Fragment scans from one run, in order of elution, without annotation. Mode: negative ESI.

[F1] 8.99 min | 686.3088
strong (>30%): 126.905
medium (5-30%): 312.292

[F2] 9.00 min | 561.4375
strong (>30%): 255.233
medium (5-30%): 256.237
weak (<5%): 229.179 305.198 306.202

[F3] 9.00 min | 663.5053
strong (>30%): 126.905 255.235 407.262
medium (5-30%): 256.236 408.270 409.259 602.460 617.480 618.485

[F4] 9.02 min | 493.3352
strong (>30%): 493.336
medium (5-30%): 255.216 255.231 363.184 439.098

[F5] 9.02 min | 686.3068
strong (>30%): 126.906 641.573

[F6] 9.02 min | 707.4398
strong (>30%): 126.905 707.436
medium (5-30%): 449.294

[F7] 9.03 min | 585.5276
strong (>30%): 255.233
medium (5-30%): 256.236
weak (<5%): 257.239

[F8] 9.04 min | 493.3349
strong (>30%): 493.335
medium (5-30%): 126.904 255.233 363.189 433.260

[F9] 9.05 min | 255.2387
strong (>30%): 237.220

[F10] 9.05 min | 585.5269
strong (>30%): 255.233
medium (5-30%): 256.236
weak (<5%): 126.905 257.239

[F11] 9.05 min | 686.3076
strong (>30%): 126.905 641.574 641.581

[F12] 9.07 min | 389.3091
strong (>30%): 105.813

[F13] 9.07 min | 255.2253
strong (>30%): 253.217

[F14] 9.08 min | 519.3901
strong (>30%): 473.383

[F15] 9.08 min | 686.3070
strong (>30%): 642.575

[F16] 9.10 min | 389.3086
strong (>30%): 329.292

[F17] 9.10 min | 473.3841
strong (>30%): 473.387
medium (5-30%): 219.088

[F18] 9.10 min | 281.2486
strong (>30%): 155.169 281.250

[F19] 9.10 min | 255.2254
strong (>30%): 253.216

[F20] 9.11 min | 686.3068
strong (>30%): 126.904 255.231

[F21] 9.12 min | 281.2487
strong (>30%): 281.248
weak (<5%): 281.216

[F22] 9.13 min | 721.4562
strong (>30%): 721.455
medium (5-30%): 126.905

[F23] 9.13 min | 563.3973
strong (>30%): 229.181
medium (5-30%): 126.904 230.184 243.197 255.230 256.237 281.250 282.250 333.202 333.211 563.396

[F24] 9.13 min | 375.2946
strong (>30%): 281.251

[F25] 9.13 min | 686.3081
strong (>30%): 126.904 642.578
medium (5-30%): 281.249 641.540

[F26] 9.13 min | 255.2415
strong (>30%): 225.264 236.893

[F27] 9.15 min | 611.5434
strong (>30%): 281.249
medium (5-30%): 282.253
weak (<5%): 283.256 533.355

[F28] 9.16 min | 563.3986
strong (>30%): 229.180 243.197 281.249 563.398
medium (5-30%): 126.904 230.186 244.195 244.200 255.233 256.240 282.250 333.210

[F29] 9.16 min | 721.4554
strong (>30%): 126.906 721.451

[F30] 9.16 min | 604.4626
strong (>30%): 126.906 604.461
medium (5-30%): 281.245 583.342

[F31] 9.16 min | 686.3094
strong (>30%): 126.906 312.288 641.578
medium (5-30%): 281.249

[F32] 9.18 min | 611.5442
strong (>30%): 281.249
medium (5-30%): 282.253
weak (<5%): 533.351 593.315

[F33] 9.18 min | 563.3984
strong (>30%): 229.180 243.197 281.248
medium (5-30%): 126.904 244.202 255.233 256.237 282.254 319.197 333.210 340.314 371.823 563.398

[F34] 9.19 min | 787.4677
strong (>30%): 126.905 787.466
medium (5-30%): 785.660

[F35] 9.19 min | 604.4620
strong (>30%): 126.904 604.460

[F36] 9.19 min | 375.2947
strong (>30%): 281.249

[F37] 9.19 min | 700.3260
strong (>30%): 126.905 312.290 641.572
medium (5-30%): 264.984 305.005 313.286 459.037 496.285 516.294 642.576

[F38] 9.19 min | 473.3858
strong (>30%): 219.086 457.355 473.379

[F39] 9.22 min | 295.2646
strong (>30%): 222.159 295.265

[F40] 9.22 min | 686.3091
strong (>30%): 126.905 312.288 641.574

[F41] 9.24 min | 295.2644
strong (>30%): 295.264
medium (5-30%): 222.160

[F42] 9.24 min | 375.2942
strong (>30%): 281.247

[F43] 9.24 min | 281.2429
strong (>30%): 152.840 196.001 238.217

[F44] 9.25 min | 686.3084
strong (>30%): 126.905 432.740 641.571 642.584

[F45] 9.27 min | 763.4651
strong (>30%): 763.466
medium (5-30%): 126.905 161.101 329.292

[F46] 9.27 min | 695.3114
strong (>30%): 126.905 279.255 695.310

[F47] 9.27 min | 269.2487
strong (>30%): 269.248

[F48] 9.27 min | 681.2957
strong (>30%): 126.906 681.298

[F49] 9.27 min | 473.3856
strong (>30%): 473.383

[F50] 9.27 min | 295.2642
strong (>30%): 295.265

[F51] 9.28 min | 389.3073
strong (>30%): 329.287

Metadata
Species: Asparagopsis taxiformis
MS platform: Bruker timsTOF
Sampling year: 2021
Time: Fall
Extract: crude extract
Material: gametophyte thalli
Sample: temp: 27; month: 10
Study: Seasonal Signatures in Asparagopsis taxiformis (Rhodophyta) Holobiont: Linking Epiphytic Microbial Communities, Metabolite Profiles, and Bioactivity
